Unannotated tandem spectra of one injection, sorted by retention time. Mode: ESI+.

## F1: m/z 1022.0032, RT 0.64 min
943.998/999
104.065/272
101.001/244
876.746/228
785.472/194
950.267/183
947.024/166
944.996/155
662.735/150
943.267/150
944.937/150
945.959/139
852.523/128
945.732/117
516.917/105
856.433/100
945.051/94
995.962/89
101.100/83
925.157/55

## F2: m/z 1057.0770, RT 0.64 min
943.989/999
944.974/377
944.233/283
937.298/264
890.692/258
136.071/251
137.072/251
706.691/251
944.117/232
384.242/226
945.031/226
562.645/214
769.588/214
359.837/195
933.585/176
939.487/170
881.520/151
677.967/138
898.007/138
946.005/132
922.961/126
918.492/113
947.484/101
388.048/63
947.570/63
1037.959/50

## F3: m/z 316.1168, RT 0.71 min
316.120/999
260.059/744
133.068/622
106.067/560
154.019/540
107.050/530
119.070/500
135.116/500
119.089/469
261.065/469
156.886/449
203.938/438
282.915/438
123.071/428
217.017/418
196.071/398
229.920/387
246.906/387
99.043/377
123.002/377
213.906/367
211.112/336
261.885/336
235.895/326
302.091/326
197.083/316
263.907/296
191.067/285
176.108/275
191.905/265
142.023/143

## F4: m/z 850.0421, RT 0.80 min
808.008/999
411.962/316
584.947/283
334.858/261
655.971/255
346.974/250
601.780/250
656.493/250
586.050/244
414.750/239
164.033/233
276.961/233
133.974/228
398.834/228
675.965/189
267.979/183
636.042/172
488.823/166
550.811/166
592.016/166
700.578/166
807.319/166
173.999/161
472.699/161
172.979/155
359.948/155
515.136/150
565.633/150
656.963/150
517.728/144
656.697/144
676.003/144
808.968/144
809.037/144
635.721/133
583.956/122

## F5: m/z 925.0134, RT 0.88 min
922.011/999
923.011/361
789.991/165
565.963/81
677.976/71
453.944/65
321.932/62
319.936/52
921.846/51
678.979/40
411.929/37
247.927/32
454.924/32
545.974/32
925.022/31
460.036/31
614.043/31
674.670/29
259.942/28
500.999/28
790.992/26
229.061/26
250.914/26
657.965/25
584.461/25
911.784/25
772.440/24
808.003/23
238.942/23
431.950/23
488.176/23
90.013/22
134.996/22
452.058/22
636.981/22
611.979/22

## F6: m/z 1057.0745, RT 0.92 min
136.073/999
943.994/815
539.703/312
69.999/305
919.977/290
676.104/283
938.536/283
547.034/276
901.991/269
158.020/262
945.001/248
398.385/213
892.672/205
874.697/198
986.613/191
897.948/170
833.500/163
580.163/156
291.904/149
162.122/135
980.103/135
762.664/128
995.950/113
986.819/50

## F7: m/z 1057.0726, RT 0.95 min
136.072/999
943.999/988
945.011/539
137.067/312
942.937/295
508.763/233
580.738/210
757.637/193
898.556/193
556.661/176
811.001/170
941.758/170
951.550/159
525.975/148
941.221/142
1039.993/142
1050.946/136
504.744/131
945.935/125
977.966/125
1029.959/114
947.153/91
943.824/85
944.117/79
941.434/62
952.858/62
957.121/40

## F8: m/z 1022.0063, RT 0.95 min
943.997/999
944.969/409
921.897/290
830.795/247
308.955/243
520.712/200
835.230/171
944.099/162
123.938/152
949.605/133
1005.961/133
943.066/128
455.195/124
561.777/109
567.893/109
336.886/105
835.523/105
542.041/100
943.420/86
507.507/76
1019.631/67
926.326/62
941.056/57
114.144/52

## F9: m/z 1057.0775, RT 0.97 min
943.994/999
944.963/376
136.070/340
945.009/232
981.211/160
740.597/156
495.876/148
727.756/124
949.353/116
811.766/112
945.996/112
900.992/108
945.628/108
723.644/96
1038.947/88
944.099/68
790.937/64
947.037/52
669.397/36

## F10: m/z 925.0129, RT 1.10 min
922.011/999
923.014/329
789.985/118
677.973/77
565.958/66
790.985/46
678.966/39
657.970/35
319.927/31
922.900/31
545.969/28
342.907/28
918.341/28
249.925/27
103.125/25
268.003/25
247.927/23
566.979/22
518.788/22
925.014/22
433.946/21
230.168/20
747.938/20
922.184/20
412.071/20
339.983/19
563.963/19
789.633/19
910.985/19
259.928/19
901.805/19
452.938/18
543.009/18
197.915/18
248.909/18
923.182/18

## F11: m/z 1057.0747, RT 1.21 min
943.983/999
137.079/160
922.001/156
531.889/144
597.652/144
944.827/140
944.994/137
136.076/133
529.716/133
906.671/121
897.793/113
945.977/113
1010.012/113
942.717/109
941.166/98
350.110/94
789.997/90
1039.980/90
887.505/82
850.328/78
944.215/78
908.943/43
1003.482/39

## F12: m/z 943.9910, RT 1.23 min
943.995/999
834.712/390
736.918/324
699.287/271
721.022/265
746.937/265
743.557/251
610.935/238
657.718/238
509.936/232
621.648/225
696.148/225
824.045/212
656.753/199
663.006/192
353.174/185
830.015/185
110.150/179
789.980/165
941.917/159
133.985/152
657.922/152
904.012/152
379.451/106
781.383/93
689.051/66

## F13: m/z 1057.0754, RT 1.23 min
943.998/999
897.983/218
699.035/203
136.072/198
106.102/193
885.940/178
944.137/173
353.960/168
809.755/168
946.669/148
137.069/129
820.261/124
944.987/124
302.922/114
716.322/114
808.413/109
641.717/104
949.402/104
685.748/89
947.490/89
944.331/79
947.655/79
944.447/64
945.286/59
951.998/49

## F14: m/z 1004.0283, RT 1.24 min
944.001/999
468.303/455
604.102/435
675.994/415
584.914/376
851.988/356
567.779/336
943.960/267
156.973/257
944.997/237
728.712/228
658.815/178
930.638/69

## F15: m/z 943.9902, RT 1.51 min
944.003/999
250.173/179
498.476/179
670.715/179
769.980/179
700.708/174
220.923/165
235.250/165
451.909/160
595.109/160
325.347/155
618.693/151
667.714/151
731.659/151
815.974/146
765.854/137
903.006/127
649.865/122
439.986/118
449.822/108
426.908/90
789.979/85
288.010/80
581.620/61
669.736/61
692.084/61
887.949/57
658.034/52

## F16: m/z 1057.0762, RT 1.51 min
136.071/999
943.991/959
944.974/329
687.766/306
581.414/289
680.883/289
138.054/260
139.001/260
54.988/248
859.067/237
911.964/231
946.026/225
594.245/219
864.097/219
134.961/191
579.783/191
657.049/185
668.871/185
140.063/173
833.832/173
679.414/156
860.888/150
470.723/144
536.757/144
530.870/139
868.843/139
468.820/133
886.088/133
949.273/127
924.012/104
924.581/98
948.445/98
961.497/87
792.163/81
945.591/52

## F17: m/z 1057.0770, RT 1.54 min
943.990/999
945.008/571
136.069/565
814.189/275
154.076/227
944.946/211
944.066/201
892.944/190
765.722/185
790.981/185
600.970/180
803.384/180
73.054/174
748.711/159
941.318/148
276.306/137
924.636/137
943.401/137
1039.953/127
945.995/100
791.547/95
945.230/90
980.263/90
880.911/79
136.104/69
662.171/63
981.180/53
952.600/37

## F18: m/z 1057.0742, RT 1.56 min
943.990/999
136.073/858
945.007/278
50.940/236
453.968/236
773.424/231
875.537/217
329.239/179
137.076/174
244.983/170
681.641/170
158.961/165
754.325/165
860.864/165
875.696/165
301.178/160
944.957/160
945.493/141
445.774/137
944.086/137
639.947/122
919.685/122
943.804/122
945.193/122
824.181/118
925.101/118
812.747/113
915.935/113
975.968/113
663.195/90
948.341/90
802.458/85
947.446/75
609.764/42
931.851/42
947.648/38

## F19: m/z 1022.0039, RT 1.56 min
944.008/999
395.485/264
598.737/258
783.832/232
944.092/214
811.323/195
549.685/189
676.692/189
944.349/189
944.999/182
691.037/176
760.740/170
732.984/157
804.800/132
789.957/126
701.731/119
902.007/119
948.163/113
943.761/107
815.359/82
945.150/82

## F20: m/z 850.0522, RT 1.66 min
808.006/999
808.982/639
345.410/426
785.678/385
539.744/336
594.833/319
720.675/311
602.776/295
378.788/279
552.722/279
250.922/262
354.319/262
500.781/254
356.894/246
676.030/246
809.034/237
472.906/213
541.975/205
389.955/197
759.944/180
267.009/172
307.959/172
436.848/172
602.981/156
664.713/139
661.776/131
387.072/41

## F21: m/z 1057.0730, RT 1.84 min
136.076/999
943.988/638
648.719/250
138.052/234
553.486/197
47.929/170
677.988/170
944.959/170
302.205/165
774.538/165
565.950/159
929.309/159
948.164/159
911.989/144
902.026/138
618.753/122
946.025/101
945.047/90
945.421/90
912.951/53
970.251/53

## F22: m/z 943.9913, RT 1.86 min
943.992/999
442.490/315
688.294/268
535.812/247
638.710/221
895.284/221
693.106/205
876.582/205
516.759/195
425.828/184
708.227/184
789.997/184
858.560/184
670.252/147
648.755/142
778.565/142
342.908/126
667.848/121
902.038/121
922.000/121
672.867/110
695.676/105
541.337/68
935.009/37
741.808/26

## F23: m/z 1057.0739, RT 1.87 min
943.996/999
136.077/476
945.008/462
544.611/177
586.450/173
527.803/166
115.034/150
734.662/150
731.471/122
564.857/116
944.405/116
1039.942/116
1047.948/116
399.203/109
945.996/109
830.755/102
394.861/99
944.197/95
995.943/92
1049.914/85
807.180/82
867.038/82
909.616/82
169.137/78
997.363/75
312.242/68
948.258/68
885.277/65
924.316/65
783.610/61
875.050/61
944.613/61
996.157/58
997.791/54
964.735/51
994.945/51

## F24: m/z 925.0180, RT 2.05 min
922.010/999
923.010/276
677.973/122
789.989/80
565.957/54
790.990/52
563.967/47
453.945/45
545.938/32
250.907/29
462.969/28
925.019/28
232.921/26
454.930/26
807.963/26
657.971/25
247.933/25
441.999/24
341.928/23
229.917/21
291.941/21
433.941/20
256.959/20
678.968/19
695.555/19
918.051/19
234.915/18
922.229/18
362.929/18
372.938/18
188.791/18
451.957/18
465.946/18
690.436/18
735.060/18
342.905/17

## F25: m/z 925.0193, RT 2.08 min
922.012/999
923.010/311
789.984/111
677.975/106
565.965/69
247.928/47
321.933/34
342.918/32
453.940/32
545.965/28
229.918/27
433.950/27
678.980/27
790.995/22
566.948/20
675.963/20
114.983/19
567.960/19
586.826/19
808.014/19
277.922/18
329.991/18
923.411/18
890.288/18
212.917/17
226.999/17
436.935/17
155.984/17
184.800/17
245.930/17
289.938/17
324.931/17
310.005/16
492.734/16
341.934/16
363.943/16

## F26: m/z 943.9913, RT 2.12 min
944.004/999
609.274/254
657.059/186
604.875/152
546.726/148
847.086/148
346.381/140
722.809/140
553.734/131
735.962/123
557.924/119
683.201/114
394.386/110
792.656/110
128.112/106
921.981/102
709.021/97
925.193/97
896.618/89
90.028/68
470.058/68
89.982/63
320.701/63
881.219/63
150.967/55

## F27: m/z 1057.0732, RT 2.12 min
943.985/999
136.071/343
944.991/228
329.887/168
137.076/165
945.971/165
114.099/151
135.061/151
67.924/147
341.199/137
723.970/126
884.709/126
922.012/126
1013.912/123
528.406/119
944.325/119
1021.894/112
590.767/109
832.614/98
946.988/98
519.822/95
804.869/91
772.014/88
617.096/84
845.940/77
550.257/70
918.063/70
949.464/67
804.564/49
947.172/46
1044.491/39
923.650/28

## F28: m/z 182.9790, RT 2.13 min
97.965/999
156.076/396
118.944/386
101.453/349
80.386/283

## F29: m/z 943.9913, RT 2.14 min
943.988/999
399.923/293
658.959/293
883.312/273
599.064/253
839.659/246
659.960/220
799.356/213
490.783/200
372.373/180
567.803/166
699.345/166
902.002/153
543.770/140
765.932/140
826.229/140
656.968/133
922.054/120
933.725/87

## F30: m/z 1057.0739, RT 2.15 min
943.981/999
944.976/538
136.071/444
444.842/257
138.078/245
114.103/240
901.984/228
800.898/205
946.786/205
927.647/199
594.988/187
707.284/169
946.000/169
621.028/158
730.766/146
946.081/140
805.546/111
946.853/105
944.435/99
869.442/88

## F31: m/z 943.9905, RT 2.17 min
943.986/999
451.495/301
424.465/275
585.125/264
474.882/206
642.050/206
503.801/190
514.743/169
636.655/169
733.933/159
678.963/148
869.330/148
768.126/143
825.565/143
556.773/137
929.909/132
831.621/127
798.771/106
508.409/90
588.694/90
329.240/69
467.963/69
302.936/63
623.754/53

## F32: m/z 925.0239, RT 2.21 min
922.011/999
923.011/323
677.974/149
789.984/103
453.949/83
678.975/68
792.013/51
319.932/45
790.997/44
342.928/43
657.952/42
679.944/38
922.132/36
545.954/34
566.969/34
431.938/33
635.960/31
321.927/31
341.951/30
808.014/29
411.950/27
675.987/26
910.306/26
921.794/25
250.913/25
455.140/25
925.028/25
301.977/23
360.967/23
240.947/22
281.935/22
461.999/22
828.278/22
110.143/21
545.052/21
216.944/21

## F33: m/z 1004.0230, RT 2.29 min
944.005/999
461.865/511
943.739/488
640.225/477
738.789/477
751.317/477
945.007/466
621.961/400
715.422/400
686.754/377
537.246/366
763.950/366
628.760/355
395.909/333
659.163/333
830.084/333
871.997/322
949.753/322
901.976/289
508.889/266
944.937/266
684.711/222
966.931/222
840.190/211
835.575/55

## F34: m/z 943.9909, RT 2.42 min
943.993/999
450.878/143
649.332/129
445.888/121
442.469/110
785.990/110
901.992/110
769.941/107
890.845/107
324.239/104
235.146/102
366.905/102
672.619/102
906.969/102
528.671/74
749.882/71
921.974/63
883.204/60
618.213/58
782.618/58
678.464/47
398.138/36
924.587/33
396.372/30

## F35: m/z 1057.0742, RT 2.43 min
943.991/999
136.070/879
946.011/302
136.094/293
217.079/231
133.038/218
946.160/195
943.810/191
817.259/186
820.727/178
945.070/173
672.680/164
719.740/164
702.031/151
137.074/146
663.380/146
748.710/146
944.980/146
882.702/142
114.137/138
856.304/138
945.125/138
668.979/124
932.435/124
978.986/120
1038.984/120
566.721/115
807.693/115
1021.925/115
895.956/111
944.098/107
678.008/98
875.873/98
944.709/93
893.544/89
944.495/84

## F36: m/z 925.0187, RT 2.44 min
922.011/999
923.014/274
677.976/115
789.994/98
790.989/35
321.938/33
563.965/33
451.952/33
433.939/30
657.959/29
229.916/28
259.940/26
453.941/25
543.941/25
678.970/23
566.950/23
71.075/23
310.135/22
688.042/22
922.579/22
558.450/21
923.395/21
246.926/21
790.455/21
511.613/20
921.863/20
454.933/20
429.759/20
432.991/20
905.244/20
545.976/19
568.148/18
655.972/18
156.014/18
167.021/18
195.934/18

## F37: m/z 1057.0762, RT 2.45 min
943.994/999
136.072/424
945.000/320
943.786/201
306.765/190
505.312/183
819.536/183
115.088/155
70.092/137
575.311/137
708.406/137
945.872/133
949.549/133
776.688/129
1039.936/129
893.247/119
902.007/119
468.381/115
577.930/108
944.544/108
947.367/104
1012.017/104
559.048/101
823.490/97
657.947/93
917.562/93
929.581/90
948.378/86
958.259/86
137.937/83
374.442/79
947.569/79
946.000/72
925.077/65
927.314/61
958.210/61

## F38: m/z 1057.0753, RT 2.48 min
943.995/999
136.075/428
945.037/318
944.970/272
137.076/249
762.817/230
548.398/198
748.869/184
720.761/152
730.761/152
132.905/147
677.713/147
810.995/129
753.375/124
866.346/124
934.236/124
911.772/115
1034.890/115
554.840/110
997.426/110
713.092/106
960.732/106
726.860/101
945.989/97
954.622/83
922.036/78
946.853/78
533.520/74
925.762/69
948.685/69
962.498/69
943.769/51
948.201/46
949.666/46
945.738/41

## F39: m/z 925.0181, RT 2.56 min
922.010/999
923.011/404
677.972/145
789.986/116
321.923/76
565.959/70
922.237/52
543.968/51
453.946/44
432.932/43
678.961/39
923.147/36
155.011/34
602.703/31
916.610/31
229.917/30
258.947/29
219.930/29
247.110/26
250.912/26
431.942/26
763.251/26
921.184/26
433.808/25
546.948/25
525.948/25
636.669/25
905.496/25
350.971/24
433.946/24
806.840/24
922.888/24
341.895/24
315.935/23
566.938/23
586.949/23

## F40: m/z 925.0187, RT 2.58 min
922.013/999
923.010/317
789.988/102
565.951/64
453.951/51
677.978/47
657.967/34
790.981/32
678.045/31
339.934/29
229.923/27
433.939/27
321.930/26
341.934/26
566.964/26
245.931/25
545.953/25
810.514/24
62.891/23
259.944/23
319.977/23
527.844/23
918.244/23
603.779/22
675.944/22
230.914/21
245.158/21
250.916/21
350.959/21
452.943/21
319.935/21
513.470/21
583.966/21
393.888/20
422.917/20
483.176/19

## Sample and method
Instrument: maXis
Extract: methanol
Dose: 10 µM
Run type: standard
Data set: NIH Pharmacologically Active Library
